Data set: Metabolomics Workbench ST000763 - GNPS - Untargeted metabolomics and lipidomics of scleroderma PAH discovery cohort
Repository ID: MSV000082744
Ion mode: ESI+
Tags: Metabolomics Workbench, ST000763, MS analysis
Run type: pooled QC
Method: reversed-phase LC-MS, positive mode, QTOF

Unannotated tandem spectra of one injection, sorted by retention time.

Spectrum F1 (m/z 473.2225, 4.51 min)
147.0206 Th / 114, 165.0322 Th / 44, 305.0350 Th / 44, 361.0990 Th / 100, 417.1606 Th / 1000, 473.2225 Th / 439

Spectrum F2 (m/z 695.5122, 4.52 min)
59.0631 Th / 58, 74.0972 Th / 47, 512.4614 Th / 201, 580.5383 Th / 549, 636.4432 Th / 458, 695.5035 Th / 1000

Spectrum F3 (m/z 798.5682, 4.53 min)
184.0733 Th / 255, 780.5549 Th / 1000, 798.5728 Th / 601

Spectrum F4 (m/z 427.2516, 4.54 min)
100.1131 Th / 174, 179.0045 Th / 100, 247.0619 Th / 195, 427.2483 Th / 1000

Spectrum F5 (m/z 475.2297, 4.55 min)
147.0239 Th / 81, 147.1190 Th / 46, 361.1008 Th / 44, 363.1036 Th / 98, 417.1597 Th / 65, 418.1627 Th / 274, 419.1646 Th / 1000, 475.2267 Th / 646

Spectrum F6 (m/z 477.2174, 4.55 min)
215.1434 Th / 107, 223.0517 Th / 150, 243.1754 Th / 49, 271.2064 Th / 202, 279.1143 Th / 285, 305.0336 Th / 159, 335.1760 Th / 590, 361.0965 Th / 370, 417.1592 Th / 1000, 477.2182 Th / 54

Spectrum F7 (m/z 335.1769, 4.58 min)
128.9651 Th / 36, 144.0538 Th / 58, 159.0799 Th / 91, 213.1642 Th / 70, 223.0511 Th / 96, 243.1735 Th / 50, 256.9633 Th / 51, 271.2054 Th / 474, 274.9067 Th / 53, 279.1193 Th / 187, 283.1511 Th / 135, 335.1804 Th / 1000

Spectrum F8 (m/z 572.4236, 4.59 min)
100.1110 Th / 124, 249.0710 Th / 22, 279.1137 Th / 95, 335.1734 Th / 146, 361.0995 Th / 38, 361.1960 Th / 130, 417.1615 Th / 516, 417.2593 Th / 112, 473.2192 Th / 139, 473.3231 Th / 243, 572.4238 Th / 1000

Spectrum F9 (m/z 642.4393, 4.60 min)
119.0838 Th / 72, 239.2403 Th / 53, 337.1853 Th / 45, 357.2656 Th / 47, 385.2841 Th / 71, 385.3053 Th / 92, 487.3496 Th / 58, 505.3451 Th / 58, 505.3670 Th / 118, 513.1969 Th / 180, 568.2570 Th / 59, 569.2482 Th / 72, 569.2642 Th / 72, 624.3227 Th / 76, 625.3262 Th / 1000, 625.4099 Th / 391, 642.4465 Th / 250

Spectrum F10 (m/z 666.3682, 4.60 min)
509.1857 Th / 116, 565.2512 Th / 95, 621.3113 Th / 985, 666.3688 Th / 1000

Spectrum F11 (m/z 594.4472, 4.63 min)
86.0993 Th / 23, 104.1058 Th / 70, 104.1135 Th / 30, 135.1162 Th / 28, 184.0669 Th / 68, 184.0767 Th / 109, 275.2696 Th / 32, 397.3781 Th / 141, 487.0572 Th / 32, 576.4369 Th / 23, 576.4589 Th / 35, 594.4510 Th / 1000

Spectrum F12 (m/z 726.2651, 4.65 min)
644.3009 Th / 466, 685.2295 Th / 1000

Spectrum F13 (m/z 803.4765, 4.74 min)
182.1631 Th / 80, 183.1463 Th / 49, 183.1844 Th / 275, 184.0768 Th / 155, 185.0776 Th / 41, 413.2778 Th / 45, 643.3011 Th / 88, 644.2953 Th / 102, 645.2983 Th / 235, 759.2727 Th / 158, 784.5930 Th / 81, 785.5855 Th / 1000, 803.4697 Th / 88

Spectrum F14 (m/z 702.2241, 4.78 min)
184.0750 Th / 231, 207.0329 Th / 34, 223.0661 Th / 169, 267.0001 Th / 51, 281.0476 Th / 170, 297.0822 Th / 101, 324.9856 Th / 28, 341.0202 Th / 202, 355.0714 Th / 431, 371.1030 Th / 422, 429.0881 Th / 425, 445.1193 Th / 289, 445.1397 Th / 66, 503.1152 Th / 35, 644.3016 Th / 109, 667.1917 Th / 51, 702.2148 Th / 1000

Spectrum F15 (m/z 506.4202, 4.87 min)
88.0767 Th / 450, 88.1138 Th / 730, 100.1112 Th / 69, 116.1067 Th / 37, 200.9296 Th / 94, 247.1316 Th / 44, 407.2225 Th / 56, 418.3629 Th / 114, 423.1833 Th / 57, 428.3681 Th / 108, 433.1516 Th / 72, 446.3753 Th / 88, 471.2273 Th / 203, 489.1858 Th / 115, 489.2268 Th / 138, 489.3419 Th / 31, 506.4192 Th / 1000

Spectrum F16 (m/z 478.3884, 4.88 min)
88.0770 Th / 471, 88.1137 Th / 903, 280.1172 Th / 38, 336.1767 Th / 41, 418.1620 Th / 55, 478.3864 Th / 1000

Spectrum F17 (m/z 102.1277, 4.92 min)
58.0689 Th / 91, 60.0480 Th / 673, 60.0848 Th / 142, 72.0817 Th / 36, 74.0996 Th / 42, 102.1299 Th / 1000

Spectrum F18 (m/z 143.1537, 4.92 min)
59.0637 Th / 105, 82.9991 Th / 11, 84.0822 Th / 67, 101.1089 Th / 124, 143.1547 Th / 1000

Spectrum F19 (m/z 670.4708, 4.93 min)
105.0719 Th / 67, 119.0519 Th / 16, 385.2887 Th / 69, 505.3610 Th / 75, 533.5063 Th / 23, 625.3182 Th / 38, 625.3995 Th / 132, 625.4185 Th / 309, 670.4717 Th / 1000

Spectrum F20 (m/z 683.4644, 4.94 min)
59.0639 Th / 86, 510.1823 Th / 18, 511.1807 Th / 16, 511.1950 Th / 45, 567.2457 Th / 21, 610.2734 Th / 87, 622.3184 Th / 20, 623.2376 Th / 18, 623.3165 Th / 318, 623.4385 Th / 18, 666.3483 Th / 25, 683.4639 Th / 1000

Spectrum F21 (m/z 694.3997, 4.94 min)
74.0982 Th / 102, 579.5355 Th / 219, 616.1992 Th / 13, 694.4008 Th / 1000

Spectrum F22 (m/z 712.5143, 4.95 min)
88.0758 Th / 79, 88.1123 Th / 124, 561.3774 Th / 18, 695.5757 Th / 81, 712.5133 Th / 1000

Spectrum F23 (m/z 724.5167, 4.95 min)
83.0853 Th / 6, 100.1123 Th / 52, 102.1299 Th / 20, 105.0714 Th / 11, 385.3080 Th / 6, 625.3981 Th / 40, 625.4459 Th / 15, 665.4032 Th / 7, 683.1962 Th / 7, 683.2377 Th / 133, 707.4201 Th / 8, 724.5170 Th / 1000

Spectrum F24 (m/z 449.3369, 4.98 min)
59.0643 Th / 530, 348.2066 Th / 35, 350.3473 Th / 61, 389.2018 Th / 55, 405.0219 Th / 112, 449.3354 Th / 1000

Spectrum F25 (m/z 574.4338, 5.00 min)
100.1142 Th / 530, 402.4072 Th / 213, 556.4104 Th / 1000, 574.4329 Th / 889

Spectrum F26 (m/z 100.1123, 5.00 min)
53.0415 Th / 44, 55.0579 Th / 1000, 83.0877 Th / 675, 100.1147 Th / 661

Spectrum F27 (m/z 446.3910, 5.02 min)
140.0804 Th / 84, 165.0933 Th / 1000, 205.1205 Th / 304, 363.2341 Th / 405, 428.3931 Th / 586

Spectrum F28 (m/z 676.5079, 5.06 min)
184.0732 Th / 1000, 185.0764 Th / 210

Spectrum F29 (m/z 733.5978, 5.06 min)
184.0731 Th / 347, 675.5432 Th / 1000, 733.5928 Th / 119

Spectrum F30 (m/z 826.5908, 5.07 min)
184.0730 Th / 206, 549.4891 Th / 375, 808.5845 Th / 1000, 809.5404 Th / 51, 826.5903 Th / 856

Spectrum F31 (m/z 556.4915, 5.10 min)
100.1123 Th / 935, 113.0946 Th / 1000, 133.0850 Th / 364, 177.1071 Th / 140, 212.1976 Th / 486, 371.2143 Th / 609, 556.4969 Th / 580

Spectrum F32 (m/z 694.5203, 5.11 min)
74.0993 Th / 97, 474.4862 Th / 40, 492.4814 Th / 123, 579.5363 Th / 1000, 654.4169 Th / 118, 664.9644 Th / 143, 694.5240 Th / 974

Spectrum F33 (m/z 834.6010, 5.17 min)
236.2381 Th / 130, 264.2700 Th / 67, 474.4686 Th / 88, 492.4790 Th / 659, 510.4897 Th / 112, 654.5338 Th / 35, 816.5860 Th / 749, 834.5945 Th / 1000

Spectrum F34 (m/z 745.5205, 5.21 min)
184.0757 Th / 57, 219.1758 Th / 281, 220.1758 Th / 134, 577.2745 Th / 45, 632.3405 Th / 40, 633.3389 Th / 166, 642.4273 Th / 196, 687.5249 Th / 84, 689.4045 Th / 141, 713.4908 Th / 1000, 745.5234 Th / 301

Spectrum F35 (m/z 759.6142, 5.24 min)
184.0738 Th / 288, 701.5616 Th / 1000, 759.6141 Th / 141

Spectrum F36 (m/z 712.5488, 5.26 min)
184.0728 Th / 499, 518.4904 Th / 82, 540.4761 Th / 264, 653.4565 Th / 55, 664.4641 Th / 213, 701.5127 Th / 57, 701.5613 Th / 1000, 712.5383 Th / 937

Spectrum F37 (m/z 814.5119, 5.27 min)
184.0711 Th / 46, 264.2888 Th / 37, 459.1953 Th / 91, 518.2635 Th / 52, 518.2889 Th / 52, 695.4052 Th / 90, 756.5536 Th / 203, 814.5056 Th / 1000

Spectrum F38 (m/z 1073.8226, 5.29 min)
540.4730 Th / 48, 664.4629 Th / 200, 723.5451 Th / 1000, 724.5488 Th / 76, 1073.8138 Th / 633

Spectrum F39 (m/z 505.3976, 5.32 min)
59.0648 Th / 1000, 59.0826 Th / 200, 100.1177 Th / 87, 250.1618 Th / 137, 415.8424 Th / 531

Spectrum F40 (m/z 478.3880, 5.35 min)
88.0742 Th / 107, 88.0817 Th / 58, 88.1154 Th / 421, 336.1731 Th / 195, 478.3866 Th / 1000

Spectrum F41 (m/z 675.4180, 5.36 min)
166.0664 Th / 10, 184.0739 Th / 173, 615.1909 Th / 20, 615.2258 Th / 20, 616.1644 Th / 20, 617.1914 Th / 40, 675.4277 Th / 1000

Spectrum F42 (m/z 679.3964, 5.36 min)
59.0647 Th / 243, 184.0705 Th / 246, 185.0752 Th / 45, 619.1811 Th / 164, 621.3411 Th / 123, 679.4022 Th / 1000

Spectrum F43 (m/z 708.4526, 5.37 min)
88.0781 Th / 275, 88.1151 Th / 1000, 184.0762 Th / 159, 185.0761 Th / 120, 525.5211 Th / 470, 621.3183 Th / 219, 621.3478 Th / 934, 621.3788 Th / 110, 648.3903 Th / 149, 649.4869 Th / 560

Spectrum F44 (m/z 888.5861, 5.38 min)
59.0618 Th / 10, 59.0720 Th / 18, 184.0752 Th / 7, 744.4828 Th / 57, 827.5106 Th / 30, 828.4711 Th / 15, 828.4995 Th / 45, 830.5930 Th / 45, 888.5834 Th / 1000

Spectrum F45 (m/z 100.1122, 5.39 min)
53.0420 Th / 47, 55.0576 Th / 1000, 83.0876 Th / 692, 100.1143 Th / 731

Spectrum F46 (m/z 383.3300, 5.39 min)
100.1164 Th / 35, 162.9526 Th / 60, 171.0753 Th / 15, 262.2473 Th / 19, 383.3315 Th / 1000

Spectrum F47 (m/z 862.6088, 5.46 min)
184.0722 Th / 141, 602.5192 Th / 66, 804.5596 Th / 1000, 862.6020 Th / 218

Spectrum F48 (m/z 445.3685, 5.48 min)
69.0755 Th / 71, 123.0793 Th / 119, 151.0769 Th / 105, 151.1472 Th / 26, 163.1435 Th / 109, 165.0972 Th / 27, 193.0742 Th / 59, 223.2462 Th / 32, 289.2951 Th / 73, 399.3557 Th / 43, 427.3616 Th / 265, 445.3719 Th / 1000

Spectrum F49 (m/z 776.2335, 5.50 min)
184.0726 Th / 377, 223.0624 Th / 158, 267.0003 Th / 128, 281.0527 Th / 221, 341.0218 Th / 217, 355.0681 Th / 364, 355.0889 Th / 95, 371.1011 Th / 503, 429.0872 Th / 411, 445.1086 Th / 241, 503.1125 Th / 150, 571.4769 Th / 134, 593.4507 Th / 713, 616.1776 Th / 166, 617.1562 Th / 190, 617.1778 Th / 111, 689.5626 Th / 117, 717.4374 Th / 412, 730.5185 Th / 151, 730.5488 Th / 106, 741.1795 Th / 91, 741.2097 Th / 122, 746.0230 Th / 244, 749.5507 Th / 306, 749.5816 Th / 245, 754.5495 Th / 92, 774.5617 Th / 171, 776.2336 Th / 1000

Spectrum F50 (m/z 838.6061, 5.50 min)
184.0731 Th / 132, 753.5262 Th / 66, 780.5503 Th / 1000, 838.6120 Th / 178

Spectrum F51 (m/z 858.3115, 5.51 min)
100.1169 Th / 76, 858.3040 Th / 1000, 858.3235 Th / 722
